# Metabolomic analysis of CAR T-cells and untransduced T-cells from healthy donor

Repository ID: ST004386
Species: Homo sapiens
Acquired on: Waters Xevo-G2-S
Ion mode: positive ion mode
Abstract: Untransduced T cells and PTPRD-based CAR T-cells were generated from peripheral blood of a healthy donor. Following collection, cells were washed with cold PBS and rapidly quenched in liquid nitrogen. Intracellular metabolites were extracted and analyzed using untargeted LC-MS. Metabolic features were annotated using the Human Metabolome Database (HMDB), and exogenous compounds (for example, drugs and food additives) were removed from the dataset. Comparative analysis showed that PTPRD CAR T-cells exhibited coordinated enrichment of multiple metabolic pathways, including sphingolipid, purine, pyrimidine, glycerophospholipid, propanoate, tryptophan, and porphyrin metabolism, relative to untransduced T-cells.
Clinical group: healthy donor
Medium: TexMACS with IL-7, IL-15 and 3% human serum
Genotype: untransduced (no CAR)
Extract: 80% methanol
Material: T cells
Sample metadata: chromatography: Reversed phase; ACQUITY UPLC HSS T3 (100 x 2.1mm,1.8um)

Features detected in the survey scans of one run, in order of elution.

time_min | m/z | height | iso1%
10.97 | 266.195 | 2.6e6 | 15
10.97 | 226.199 | 2.5e6 | 16
10.97 | 258.227 | 4.4e5 | 19
10.97 | 208.187 | 3.9e5 | -
10.97 | 198.201 | 2.7e5 | 18
11.00 | 274.297 | 6.6e5 | 20
11.07 | 358.258 | 7.8e5 | 29
11.12 | 230.266 | 3.0e5 | 17
11.32 | 214.270 | 4.5e5 | 17
11.42 | 282.227 | 2.7e5 | 17
11.44 | 250.198 | 3.8e5 | 16
11.49 | 158.167 | 5.3e5 | 11
11.51 | 230.267 | 5.0e5 | 16
11.56 | 372.275 | 2.3e6 | 28
11.65 | 245.099 | 6.2e6 | 14
11.65 | 163.053 | 1.7e6 | 11
11.65 | 149.036 | 1.2e6 | 10
11.65 | 307.074 | 6.4e5 | 16
11.65 | 242.090 | 5.9e5 | 28
11.65 | 177.069 | 4.4e5 | 12
11.65 | 151.551 | 3.5e5 | 19
11.65 | 353.143 | 2.8e5 | 40
11.75 | 309.156 | 8.3e5 | 17
11.80 | 535.354 | 3.7e5 | 29
11.89 | 225.214 | 2.7e5 | 17
11.95 | 579.384 | 3.7e5 | 30
11.97 | 270.338 | 3.8e5 | 21
12.09 | 623.414 | 2.8e5 | 32
12.33 | 304.325 | 3.0e6 | 23
12.39 | 431.296 | 3.8e5 | 24
12.69 | 398.275 | 3.7e6 | 23
12.69 | 376.291 | 1.7e6 | 24
12.69 | 421.352 | 6.8e5 | 29
12.69 | 773.559 | 4.5e5 | 50
12.69 | 414.249 | 3.8e5 | 26
12.84 | 372.341 | 2.6e5 | 25
12.96 | 298.372 | 1.1e6 | 24
12.97 | 343.237 | 2.9e5 | 20
13.14 | 387.267 | 4.1e5 | 22
13.20 | 296.243 | 3.5e5 | 18
13.28 | 431.297 | 3.9e5 | 25
13.30 | 332.359 | 1.8e6 | 26
13.38 | 437.230 | 5.5e6 | 25
13.38 | 453.205 | 2.4e6 | 26
13.38 | 415.246 | 1.5e6 | 27
13.38 | 337.132 | 1.4e6 | 21
13.38 | 460.308 | 4.7e5 | 30
13.38 | 867.444 | 3.5e5 | 56
13.38 | 851.469 | 3.4e5 | 53
13.38 | 751.372 | 3.2e5 | 48
13.40 | 475.327 | 3.3e5 | 26
13.44 | 409.209 | 9.6e5 | 23
13.44 | 387.225 | 6.4e5 | 23
13.45 | 241.197 | 1.0e6 | 14
13.49 | 519.357 | 5.3e5 | 29
13.58 | 558.433 | 2.9e5 | 30
13.67 | 607.417 | 9.4e5 | 33
13.67 | 602.461 | 3.1e5 | 35
13.74 | 326.405 | 5.1e6 | 24
13.76 | 651.447 | 7.9e5 | 35
13.76 | 646.491 | 2.7e5 | 36
13.77 | 400.375 | 1.6e6 | 25
13.82 | 695.476 | 5.7e5 | 38
13.89 | 739.506 | 3.4e5 | 41
13.98 | 426.393 | 1.0e6 | 29
14.00 | 414.270 | 7.3e5 | 27
14.13 | 310.260 | 4.1e5 | 20
14.13 | 288.276 | 2.8e5 | 19
14.20 | 327.105 | 1.3e6 | 20
14.20 | 511.330 | 1.3e6 | 27
14.20 | 349.088 | 8.4e5 | 21
14.28 | 533.375 | 4.2e5 | 29
14.35 | 577.404 | 6.3e5 | 31
14.42 | 621.438 | 6.4e5 | 34
14.49 | 665.465 | 4.0e5 | 37
14.54 | 709.495 | 2.7e5 | 38
14.59 | 320.282 | 3.0e5 | 22
14.73 | 289.176 | 2.6e5 | 14
14.80 | 365.166 | 4.8e5 | 24
14.81 | 318.266 | 3.1e5 | 22
14.85 | 320.282 | 3.4e5 | 21
14.86 | 459.331 | 2.8e5 | 29
14.93 | 503.361 | 3.4e5 | 29
14.95 | 335.152 | 5.7e5 | 23
14.97 | 351.127 | 2.6e5 | 22
14.98 | 547.391 | 6.6e5 | 31
15.03 | 318.266 | 7.5e5 | 22
15.05 | 591.421 | 1.1e6 | 32
15.05 | 281.195 | 3.8e5 | 16
15.05 | 586.465 | 3.7e5 | 33
15.10 | 635.450 | 1.1e6 | 33
15.10 | 630.494 | 3.9e5 | 36
15.13 | 679.481 | 9.3e5 | 35
15.13 | 674.525 | 3.3e5 | 37
15.15 | 301.165 | 2.4e6 | 18
15.18 | 723.510 | 5.7e5 | 41
15.22 | 767.540 | 3.4e5 | 41
15.22 | 318.266 | 3.3e5 | -
15.29 | 383.235 | 7.4e5 | 21
15.34 | 479.301 | 4.6e6 | 24
15.34 | 495.276 | 7.5e5 | 26
15.34 | 457.317 | 3.9e5 | 27
15.43 | 421.267 | 1.4e6 | 21
15.43 | 399.283 | 6.5e5 | 21
15.43 | 437.246 | 3.5e5 | 20
15.44 | 459.393 | 7.1e5 | 30
15.44 | 437.409 | 2.9e5 | 31
15.49 | 361.264 | 5.2e5 | 23
15.51 | 526.335 | 4.7e5 | 32
15.53 | 226.177 | 4.5e5 | 20
15.55 | 520.382 | 2.7e5 | 30
15.58 | 502.334 | 1.5e6 | 28
15.58 | 405.294 | 9.5e5 | 25
15.58 | 524.318 | 5.2e5 | 34
15.58 | 361.302 | 2.8e5 | 27
15.65 | 449.324 | 1.6e6 | 26
15.68 | 320.282 | 4.2e5 | 21
15.70 | 493.354 | 3.2e6 | 27
15.70 | 488.398 | 5.0e5 | -
15.70 | 509.328 | 2.9e5 | 27
15.73 | 537.384 | 3.8e6 | 29
15.73 | 532.428 | 1.2e6 | -
15.73 | 553.359 | 5.6e5 | 32
15.73 | 515.400 | 3.1e5 | -
15.78 | 581.415 | 5.4e6 | 31
15.78 | 576.459 | 2.3e6 | 34
15.78 | 597.389 | 1.1e6 | 34
15.78 | 559.430 | 4.9e5 | -
15.81 | 625.444 | 5.4e6 | 33
15.81 | 620.489 | 2.6e6 | 36
15.81 | 641.419 | 1.3e6 | 36
15.81 | 648.520 | 8.3e5 | 40
15.81 | 603.460 | 5.2e5 | -
15.81 | 528.351 | 4.4e5 | 31
15.85 | 669.474 | 4.1e6 | 35
15.85 | 664.518 | 1.9e6 | 38
15.85 | 685.449 | 1.1e6 | 37
15.85 | 692.548 | 6.4e5 | 42
15.85 | 647.489 | 3.7e5 | -
15.87 | 739.483 | 3.3e5 | -
15.88 | 713.503 | 2.5e6 | 38
15.88 | 708.547 | 1.2e6 | 43
15.88 | 729.478 | 7.3e5 | 40
15.88 | 736.577 | 4.3e5 | 43
15.90 | 757.533 | 2.1e6 | 41
15.90 | 752.577 | 9.5e5 | 45
15.90 | 773.508 | 6.3e5 | 43
15.90 | 780.606 | 3.7e5 | 45
15.90 | 414.464 | 3.7e5 | 31
15.92 | 801.563 | 1.5e6 | 45
15.92 | 796.607 | 7.8e5 | 48
15.92 | 817.537 | 5.2e5 | 44
15.92 | 412.275 | 3.3e5 | 46
15.93 | 228.250 | 1.8e6 | 17
15.93 | 355.274 | 1.4e6 | 21
15.93 | 824.636 | 2.9e5 | 49
15.95 | 845.593 | 9.5e5 | 50
15.95 | 840.637 | 5.6e5 | 51
15.95 | 434.290 | 4.6e5 | 50
15.95 | 861.567 | 3.8e5 | 49
15.97 | 425.249 | 8.5e5 | 22
15.97 | 889.623 | 6.7e5 | 50
15.97 | 456.305 | 5.4e5 | 50
15.97 | 884.666 | 4.0e5 | 53
15.97 | 453.826 | 3.0e5 | 52
15.97 | 905.597 | 2.9e5 | 50
15.99 | 478.321 | 4.6e5 | 54
15.99 | 933.651 | 4.2e5 | 56
15.99 | 475.842 | 3.0e5 | 56
16.00 | 496.380 | 4.9e5 | 25
16.00 | 500.335 | 3.3e5 | 57
16.00 | 504.349 | 2.9e5 | 28
16.02 | 399.304 | 2.7e6 | 22
16.04 | 615.424 | 3.0e5 | 35
16.05 | 352.274 | 3.9e5 | -
16.05 | 368.248 | 3.1e5 | 22
16.07 | 443.334 | 4.5e6 | 23
16.07 | 659.453 | 5.2e5 | 37
16.07 | 466.411 | 3.6e5 | 28
16.11 | 703.483 | 7.9e5 | 38
16.12 | 487.365 | 5.6e6 | 25
16.12 | 747.513 | 1.0e6 | 41
16.12 | 482.409 | 5.8e5 | 27
16.12 | 510.440 | 5.6e5 | 30
16.12 | 503.339 | 3.8e5 | -
16.12 | 565.380 | 3.2e5 | 32
16.14 | 609.410 | 4.2e5 | 34
16.14 | 604.455 | 2.7e5 | 49
16.16 | 531.395 | 6.2e6 | 27
16.16 | 791.543 | 1.2e6 | 44
16.16 | 526.438 | 1.1e6 | 30
16.16 | 547.370 | 8.2e5 | 29
16.16 | 554.470 | 7.4e5 | 32
16.16 | 509.410 | 3.5e5 | -
16.16 | 653.439 | 3.4e5 | 38
16.16 | 807.517 | 2.8e5 | 45
16.16 | 648.484 | 2.8e5 | 49
16.17 | 575.424 | 6.1e6 | 29
16.17 | 570.468 | 1.7e6 | 32
16.17 | 835.572 | 1.2e6 | 46
